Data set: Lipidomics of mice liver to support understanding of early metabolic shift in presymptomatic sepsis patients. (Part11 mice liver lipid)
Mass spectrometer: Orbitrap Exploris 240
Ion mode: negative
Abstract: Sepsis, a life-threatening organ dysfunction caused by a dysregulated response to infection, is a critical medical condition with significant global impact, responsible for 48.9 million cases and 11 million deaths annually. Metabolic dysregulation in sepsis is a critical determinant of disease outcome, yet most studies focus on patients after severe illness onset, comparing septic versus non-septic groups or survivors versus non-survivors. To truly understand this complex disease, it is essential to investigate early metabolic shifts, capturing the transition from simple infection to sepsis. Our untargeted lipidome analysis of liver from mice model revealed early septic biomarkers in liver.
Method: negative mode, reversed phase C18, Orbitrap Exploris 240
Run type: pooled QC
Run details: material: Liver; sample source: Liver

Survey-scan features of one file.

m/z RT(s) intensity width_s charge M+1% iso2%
896.487 440 2.3e5 12 1 52 -
956.517 441 1.1e6 14 - - -
893.468 441 6.8e5 13 1 31 -
816.531 441 6.5e5 14 1 54 -
898.482 441 4.3e5 10 1 51 -
896.553 441 3.6e5 14 - - -
860.474 441 2.9e5 14 1 57 27
876.490 441 2.6e5 12 - - -
940.539 441 2.0e5 11 - - -
911.569 441 2.0e5 8 1 63 -
968.175 442 5.3e5 8 1 80 50
962.535 442 3.6e5 9 1 59 25
878.523 442 2.9e5 15 1 59 -
923.129 442 1.8e5 7 - - -
1022.423 442 1.7e5 8 1 55 -
960.453 442 3.9e5 16 1 71 -
1024.504 442 3.5e5 18 1 68 22
884.518 442 1.9e5 8 - - -
847.478 442 1.8e5 12 - - -
820.466 443 2.0e5 7 1 63 -
221.025 444 8.4e5 8 - - -
346.018 444 3.8e5 5 - - -
843.550 444 2.6e5 17 - - -
608.137 444 1.7e5 6 - - -
219.845 444 1.6e5 5 - - -
210.950 444 1.2e6 6 - - -
256.955 444 1.1e6 6 - - -
493.242 444 7.4e5 7 1 32 -
607.139 444 2.6e5 7 - - -
341.049 444 2.5e5 5 - - -
207.976 444 2.4e5 9 - - -
228.960 444 1.8e5 6 - - -
242.943 444 1.7e5 6 - - -
299.002 445 4.9e5 6 - - -
304.914 446 5.3e5 6 - - -
1045.173 446 2.8e5 6 - - -
844.550 446 1.8e5 9 1 37 -
920.562 446 1.0e6 8 1 49 17
892.172 446 6.2e5 8 - - -
922.074 446 5.3e5 5 - - -
982.534 446 5.0e5 8 1 64 -
747.516 447 1.4e6 8 - - -
875.158 447 9.7e5 7 - - -
923.078 447 6.7e5 5 - - -
1050.518 447 3.4e5 5 - - -
936.106 447 3.3e5 7 - - -
920.206 447 2.7e5 6 - - -
904.537 447 2.0e5 4 - - -
750.585 447 1.9e5 3 - - -
856.510 448 1.2e6 6 1 55 -
860.185 448 7.4e5 6 - - -
924.078 448 6.5e5 6 1 72 55
986.469 448 3.8e5 7 - - -
924.494 448 3.5e5 5 - - -
918.480 449 7.1e5 6 1 75 -
853.134 449 4.5e5 9 1 60 81
811.127 449 4.3e5 4 1 80 -
918.206 449 3.6e5 7 - - -
842.548 449 3.5e5 9 - - -
864.577 449 3.1e5 6 - - -
861.183 449 1.1e6 7 1 66 39
859.184 449 9.5e5 8 - - -
748.520 449 7.1e5 10 - - -
227.495 449 3.3e5 13 - - -
962.079 449 3.0e5 6 - - -
1044.172 449 2.5e5 12 - - -
569.085 449 2.3e5 6 - - -
671.099 450 1.7e6 7 1 70 43
931.149 450 8.3e5 5 1 55 32
567.088 450 6.1e5 7 - - -
580.495 450 5.0e5 6 1 53 -
568.089 450 3.9e5 7 - - -
203.074 451 6.3e5 11 - - -
203.087 451 1.3e6 9 - - -
744.051 451 1.2e6 8 - - -
655.066 451 1.0e6 5 1 67 56
812.536 451 6.8e5 8 - - -
744.561 451 4.7e5 8 - - -
521.083 451 4.0e5 8 - - -
743.069 452 1.2e6 8 - - -
750.134 452 1.2e6 7 1 35 -
201.071 452 6.4e5 8 - - -
953.124 452 6.3e5 10 - - -
865.163 452 3.5e5 7 - - -
954.125 453 6.4e5 10 1 70 48
863.164 453 3.6e5 10 - - -
864.165 453 3.5e5 5 - - -
788.571 453 3.0e5 5 - - -
795.533 453 2.6e5 11 - - -
788.476 454 2.6e5 4 - - -
951.494 454 2.0e5 7 - - -
685.151 455 1.6e6 8 1 52 49
968.174 455 8.1e5 7 1 71 54
878.215 455 4.9e5 7 1 82 49
889.251 455 3.2e5 5 1 77 -
1042.197 455 2.4e5 4 - - -
923.132 455 2.1e5 5 1 83 -
952.145 455 3.1e5 7 - - -
200.643 455 2.3e5 8 - - -
877.121 456 1.1e6 7 1 81 73
967.174 456 6.9e5 8 - - -
886.519 456 4.7e5 11 - - -
683.173 456 2.2e5 9 - - -
419.050 456 2.1e5 5 - - -
743.541 456 2.1e5 5 - - -
1007.535 456 2.1e5 8 - - -
1041.192 456 1.7e5 4 - - -
445.084 457 1.4e6 8 1 42 26
506.051 457 1.1e6 7 1 54 -
806.572 457 7.2e5 10 - - -
793.534 457 6.5e5 14 - - -
934.523 457 4.0e5 13 - - -
638.148 457 2.3e5 5 - - -
842.207 457 1.7e5 9 1 82 -
989.492 457 1.6e5 7 - - -
641.106 457 1.5e6 7 1 60 47
373.045 457 3.9e5 10 1 41 -
596.069 457 1.8e5 6 - - -
829.193 458 9.6e5 8 - - -
639.127 458 3.9e5 5 1 59 -
491.090 458 2.8e5 5 - - -
950.492 458 2.4e5 8 - - -
637.148 459 2.7e5 7 - - -
742.542 459 2.5e5 8 - - -
508.049 459 2.4e5 6 - - -
830.194 459 8.3e5 7 1 57 32
922.494 459 2.9e5 10 1 47 -
828.197 459 2.2e5 7 - - -
873.556 459 1.8e5 10 - - -
844.208 459 1.6e5 3 - - -
792.532 460 1.3e6 14 - - -
933.521 460 1.2e6 14 - - -
854.522 460 6.3e5 14 1 60 -
794.530 460 5.6e5 14 - - -
819.550 460 4.5e5 20 1 57 -
916.540 460 4.4e5 13 1 68 43
860.518 460 4.0e5 14 - - -
607.328 460 3.1e5 7 1 40 -
887.529 460 2.5e5 13 1 49 -
954.507 460 2.2e5 10 - - -
900.118 460 1.7e5 4 1 72 -
938.534 461 8.4e5 7 1 45 -
1000.505 461 8.3e5 10 1 52 22
892.084 461 7.9e5 5 1 65 88
820.190 461 4.6e5 6 1 71 78
857.118 461 2.7e5 5 1 70 66
1062.477 461 2.7e5 10 - - -
1006.522 461 2.1e5 6 - - -
952.093 461 2.0e5 5 - - -
688.492 461 2.8e5 9 - - -
1068.493 461 2.6e5 8 1 71 -
849.085 461 2.1e5 5 1 60 -
847.086 461 1.8e5 5 1 68 -
990.483 461 1.8e5 6 1 65 46
923.141 461 1.8e5 3 - - -
861.521 462 2.2e5 7 1 86 34
1130.463 462 1.6e5 7 1 55 -
210.950 463 1.4e6 14 - - -
204.974 463 1.7e5 9 - - -
256.955 464 1.2e6 14 1 5 -
221.025 464 9.0e5 17 - - -
346.018 464 3.7e5 17 1 17 -
341.049 464 2.7e5 9 - - -
242.944 464 2.2e5 7 - - -
252.997 464 2.1e5 9 - - -
299.002 464 5.5e5 8 - - -
228.960 464 1.8e5 16 - - -
493.242 465 7.7e5 19 1 30 -
1094.506 465 1.8e5 7 - - -
964.547 466 4.0e5 16 1 49 -
207.976 466 2.6e5 19 - - -
845.564 466 1.8e5 14 1 51 -
852.063 466 1.6e5 5 1 66 -
862.091 466 4.4e5 8 1 68 89
872.118 466 3.5e5 8 1 54 50
903.155 466 1.9e5 10 - - -
1026.520 467 3.8e5 14 1 54 -
854.060 467 2.0e5 5 - - -
942.159 467 1.8e5 9 - - -
771.205 467 1.6e5 8 1 55 50
958.533 468 8.8e5 13 1 56 -
864.575 468 7.8e5 10 1 59 21
939.161 468 4.6e5 9 1 78 79
786.528 468 3.1e5 9 1 55 -
371.066 468 1.7e5 11 - - -
912.536 468 1.7e5 11 1 92 -
896.563 468 1.5e6 14 1 58 17
947.181 468 1.1e6 12 1 83 68
1008.149 468 2.5e5 16 1 80 51
942.556 468 1.6e5 11 1 76 34
869.165 469 1.5e6 10 1 78 99
818.547 469 5.7e5 11 - - -
814.539 469 3.5e5 8 1 66 -
820.155 469 3.1e5 8 1 50 18
880.537 469 2.6e5 14 - - -
931.140 469 2.2e5 12 - - -
879.594 469 2.2e5 9 - - -
863.162 470 1.3e6 7 1 72 69
803.105 470 9.4e5 8 1 72 68
818.158 470 8.4e5 9 - - -
